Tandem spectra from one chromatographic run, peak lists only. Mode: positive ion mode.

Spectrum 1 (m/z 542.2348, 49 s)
INTENSE: 337.1053
MODERATE: 338.1075, 228.1206
FAINT: 339.1093, 226.1163, 225.1094, 183.0696, 337.1648, 337.8714, 336.9075, 225.1644, 340.1186, 149.0568

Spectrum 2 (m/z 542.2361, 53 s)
INTENSE: 337.1050
MODERATE: 338.1098, 228.1211
FAINT: 339.1084, 149.0586, 225.1083, 229.1182, 228.1602, 223.1081, 211.0631, 226.1230, 268.0328, 267.1549, 286.0391, 198.1920, 336.3533, 355.0681, 365.1306

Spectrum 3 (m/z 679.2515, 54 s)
INTENSE: 365.1361
MODERATE: 337.1052, 366.1381, 338.1073, 367.1400
FAINT: 163.0757, 365.1951, 228.1232, 420.9303, 659.5240, 335.2387, 193.8034, 149.0578, 243.0420, 287.0722, 362.2281, 528.0883, 371.0776

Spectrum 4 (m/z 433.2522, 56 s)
INTENSE: 228.1211
MODERATE: 229.1234, 233.0785
FAINT: 239.0976, 214.0831, 297.0321, 228.1725, 299.0637, 118.0842, 225.1141, 117.0878, 386.0354, 337.1012, 417.1055, 204.8173, 227.0866, 228.0792, 413.0880

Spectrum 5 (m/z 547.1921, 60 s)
INTENSE: 337.1042
MODERATE: 338.1063, 233.0777
FAINT: 337.1450, 339.1103, 234.0873, 277.7654, 339.1921

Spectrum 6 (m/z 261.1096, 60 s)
INTENSE: 261.1079
MODERATE: 158.1199, 227.1684, 95.0480, 125.0282, 209.0750, 228.1301, 118.0836, 142.9331, 243.1279, 245.1380, 207.1340, 149.0597, 220.1369, 208.1390, 209.1296, 167.1128, 227.1224

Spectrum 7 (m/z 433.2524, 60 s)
INTENSE: 228.1203
MODERATE: 233.0797, 117.1006, 229.1268, 118.1019, 321.0803, 215.0670, 229.1490, 152.0772, 235.0055, 205.1017, 118.0826, 261.1063, 164.0740, 173.8844, 202.0923, 386.0324, 431.2287

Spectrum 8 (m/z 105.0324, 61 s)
INTENSE: 105.0315
MODERATE: 101.5249, 84.9587

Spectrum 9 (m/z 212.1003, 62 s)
INTENSE: 149.0589, 105.0321
MODERATE: 150.0614, 106.0345
FAINT: 151.0430, 124.1516, 137.0573, 177.0493, 125.0614, 170.0732, 97.9811, 114.0914, 153.0863, 195.0670, 138.0909, 151.1089, 141.0735, 195.1057

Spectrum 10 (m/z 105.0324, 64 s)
INTENSE: 105.0333
MODERATE: 105.0738

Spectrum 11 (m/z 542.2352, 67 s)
INTENSE: 337.1011, 149.0574, 225.1057, 338.1089
MODERATE: 315.1263, 213.0748, 333.2070, 341.1862, 226.1203, 415.0129, 368.9933, 423.1188, 102.0585, 463.0728, 283.1516, 339.1111, 445.0967, 407.1339

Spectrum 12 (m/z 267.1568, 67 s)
INTENSE: 267.1579, 153.0912, 209.1180, 126.0995, 105.0746
MODERATE: 95.0499, 248.1035, 137.0907, 231.0213, 182.9726, 251.1616, 173.0970, 233.2261, 101.0608, 222.1617, 149.0890, 248.9088, 249.1426

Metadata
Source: Homo sapiens
Acquired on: maXis
Preparation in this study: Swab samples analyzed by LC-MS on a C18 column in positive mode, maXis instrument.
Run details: method: C18 column, positive mode, maXis; material: skin swab, chest
Data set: Surferbiome London
